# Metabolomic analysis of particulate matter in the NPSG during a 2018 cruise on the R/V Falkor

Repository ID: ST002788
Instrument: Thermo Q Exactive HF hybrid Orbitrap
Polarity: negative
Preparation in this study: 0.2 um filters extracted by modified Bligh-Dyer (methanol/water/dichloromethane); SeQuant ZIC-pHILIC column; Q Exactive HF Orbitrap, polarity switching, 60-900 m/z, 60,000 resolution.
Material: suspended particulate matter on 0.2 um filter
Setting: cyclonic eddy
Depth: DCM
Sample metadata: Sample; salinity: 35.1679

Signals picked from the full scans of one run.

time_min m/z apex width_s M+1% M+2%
3.27 60.974 1.9e5 43 - -
3.27 343.177 7.6e4 7 - -
3.29 82.029 5.6e5 5 - -
3.29 111.055 2.8e5 39 - -
3.29 66.009 2.3e5 15 - -
3.29 138.066 2.1e5 30 - -
3.29 64.000 1.8e5 11 - -
3.29 239.140 1.5e5 67 - -
3.29 400.868 1.4e5 15 - -
3.29 189.113 1.1e5 6 - -
3.29 72.008 9.4e4 8 - -
3.30 61.002 4.2e5 7 - -
3.30 61.027 2.9e5 16 - -
3.30 191.092 1.5e5 35 - -
3.30 255.088 9.8e4 7 - -
3.32 61.009 2.0e5 28 - -
3.32 287.150 1.1e5 7 - -
3.33 194.076 2.1e5 25 - -
3.33 111.019 1.5e5 26 - -
3.35 78.918 2.6e5 11 - -
3.35 405.213 1.6e5 56 - -
3.35 203.056 1.1e5 11 - -
3.35 447.224 1.1e5 6 - -
3.36 136.076 2.5e5 138 - -
3.36 185.118 1.2e5 25 - -
3.36 293.125 1.2e5 19 - -
3.36 167.071 1.0e5 24 - -
3.36 108.019 9.7e4 14 - -
3.38 148.924 2.7e5 23 - -
3.38 89.023 1.4e5 26 - -
3.38 260.122 1.4e5 28 - -
3.38 249.098 1.3e5 19 - -
3.38 71.013 1.1e5 5 - -
3.39 150.922 2.4e5 8 - -
3.39 103.039 2.0e5 193 - -
3.39 471.943 2.0e5 6 - -
3.41 290.133 1.2e5 6 - -
3.42 124.998 1.5e5 74 - -
3.42 277.166 1.3e5 4 - -
3.42 139.076 9.9e4 17 - -
3.44 119.034 1.7e5 37 - -
3.44 183.066 1.1e5 8 - -
3.46 114.935 6.6e5 45 - -
3.46 299.114 1.6e5 31 - -
3.46 319.140 1.4e5 16 - -
3.46 255.087 7.9e4 10 - -
3.47 65.013 5.4e5 9 - -
3.47 92.024 5.0e5 10 - -
3.47 68.013 3.9e5 12 - -
3.47 131.035 3.7e5 9 - -
3.47 186.078 2.7e5 10 - -
3.47 133.051 2.3e5 9 - -
3.47 97.040 8.4e4 6 - -
3.50 105.045 4.4e5 15 - -
3.50 148.051 3.6e5 5 - -
3.50 120.056 3.3e5 5 - -
3.50 123.055 3.1e5 16 - -
3.50 227.371 1.9e5 14 - -
3.50 200.173 1.5e5 88 - -
3.50 96.056 1.4e5 6 - -
3.50 100.039 1.3e5 35 - -
3.50 123.044 1.1e5 9 - -
3.52 134.960 1.0e5 10 - -
3.52 255.124 9.1e4 14 - -
3.52 78.966 8.5e4 8 - -
3.53 61.036 2.4e5 47 - -
3.53 186.006 1.6e5 17 - -
3.53 145.983 8.7e4 8 - -
3.55 84.008 1.9e5 6 - -
3.55 144.975 1.4e5 26 - -
3.56 313.130 9.6e4 8 - -
3.59 205.108 1.4e5 34 - -
3.59 117.018 1.1e5 9 - -
3.59 96.969 9.7e4 8 - -
3.61 60.869 5.8e5 16 - -
3.61 169.050 1.2e5 36 - -
3.62 61.027 3.0e5 18 - -
3.62 257.939 2.0e5 34 - -
3.64 389.182 1.7e5 93 - -
3.64 96.008 1.6e5 47 - -
3.64 301.166 1.5e5 24 - -
3.64 150.055 9.3e4 8 - -
3.65 60.974 2.2e5 24 - -
3.65 61.009 2.2e5 54 - -
3.65 227.373 2.1e5 61 - -
3.65 283.119 1.2e5 27 - -
3.67 115.039 3.2e5 60 - -
3.68 110.975 3.7e5 13 - -
3.68 241.108 3.0e5 26 - -
3.68 215.129 1.2e5 7 - -
3.68 153.091 8.8e4 9 - -
3.71 165.019 1.2e5 16 - -
3.71 247.082 8.5e4 5 - -
3.73 278.133 1.9e5 22 - -
3.73 336.328 1.7e5 16 - -
3.73 144.056 1.7e5 7 - -
3.73 167.071 1.0e5 6 - -
3.73 122.060 9.7e4 14 - -
3.73 102.055 7.9e4 11 - -
3.74 60.870 4.1e5 5 - -
3.74 205.159 1.2e5 28 - -
3.76 65.013 4.2e5 7 - -
3.76 136.051 3.7e5 14 - -
3.76 134.046 3.7e5 29 - -
3.76 110.035 1.7e5 11 - -
3.76 111.019 1.5e5 11 - -
3.78 227.201 1.7e5 62 - -
3.78 285.135 1.7e5 24 - -
3.78 290.133 1.4e5 20 - -
3.78 361.188 1.0e5 10 - -
3.78 343.176 7.7e4 5 - -
3.79 227.129 2.3e5 40 - -
3.79 217.072 1.6e5 65 - -
3.79 359.172 1.3e5 8 - -
3.81 60.870 5.8e5 10 - -
3.81 87.044 4.2e5 96 - -
3.81 299.150 1.7e5 56 - -
3.81 261.135 1.3e5 14 - -
3.81 134.960 1.1e5 11 - -
3.82 131.035 6.4e5 6 - -
3.82 171.067 5.8e5 6 - -
3.82 121.051 5.8e5 7 - -
3.82 134.035 4.7e5 6 - -
3.82 137.940 1.4e5 10 - -
3.82 191.093 1.2e5 19 - -
3.82 293.161 1.1e5 10 - -
3.84 130.040 6.3e5 7 - -
3.84 96.056 1.5e5 15 - -
3.87 157.051 5.7e5 6 - -
3.87 133.051 4.0e5 13 - -
3.87 82.953 3.5e5 8 - -
3.87 146.071 2.9e5 5 - -
3.87 162.067 2.8e5 6 - -
3.87 122.035 2.4e5 9 - -
3.87 83.049 1.4e5 14 - -
3.87 61.115 1.3e5 10 - -
3.87 319.140 1.1e5 8 - -
3.87 135.055 9.0e4 9 - -
3.88 84.950 1.6e5 9 - -
3.88 61.010 1.6e5 7 - -
3.88 161.046 1.4e5 14 - -
3.90 105.959 6.7e5 138 - -
3.90 71.013 6.0e5 35 - -
3.90 249.970 4.8e5 5 - -
3.90 144.974 3.9e5 5 - -
3.90 184.967 3.8e5 7 - -
3.90 89.023 1.7e5 15 - -
3.90 562.875 1.1e5 7 - -
3.90 259.082 1.0e5 13 - -
3.91 393.214 1.4e5 37 - -
3.91 325.185 8.8e4 12 - -
3.93 215.165 1.4e5 63 - -
3.93 287.151 1.1e5 8 - -
3.94 61.027 2.6e5 16 - -
3.94 96.008 1.6e5 14 - -
3.94 199.061 1.2e5 15 - -
3.96 134.035 4.1e5 5 - -
3.96 157.051 4.1e5 5 - -
3.96 150.066 3.4e5 13 - -
3.96 123.055 3.1e5 5 - -
3.96 124.051 3.1e5 5 - -
3.96 111.019 1.6e5 15 - -
3.96 74.024 1.2e5 7 - -
3.96 123.044 1.2e5 9 - -
3.96 72.008 1.1e5 14 - -
3.97 131.035 6.1e5 4 - -
3.97 118.040 5.5e5 3 - -
3.97 105.045 5.5e5 5 - -
3.97 121.051 5.2e5 5 - -
3.97 171.067 4.9e5 5 - -
3.97 107.043 3.8e5 5 - -
3.97 90.009 2.6e5 10 - -
3.97 147.066 2.5e5 5 - -
3.97 349.151 1.1e5 6 - -
3.99 255.088 8.0e4 5 - -
4.00 93.000 3.7e5 13 - -
4.00 205.108 1.6e5 12 - -
4.00 60.016 1.6e5 17 - -
4.00 169.086 1.5e5 12 - -
4.00 257.939 1.0e5 6 - -
4.00 151.039 9.7e4 8 - -
4.02 359.172 9.6e4 15 - -
4.03 336.328 1.2e5 11 - -
4.06 65.013 6.3e5 7 - -
4.06 92.024 5.4e5 7 - -
4.06 131.035 5.4e5 5 - -
4.06 130.040 5.3e5 5 - -
4.06 120.056 4.9e5 5 - -
4.06 68.013 4.8e5 8 - -
4.06 157.051 4.1e5 5 - -
4.06 111.055 4.1e5 6 - -
4.06 186.078 3.2e5 6 - -
4.06 122.035 2.3e5 8 - -
4.06 60.957 2.3e5 18 - -
4.06 95.024 2.3e5 20 - -
4.06 99.019 1.9e5 17 - -
4.06 137.035 1.8e5 5 - -
4.06 121.040 1.7e5 6 - -
4.06 202.073 1.6e5 5 - -
4.08 82.040 6.7e5 7 - -
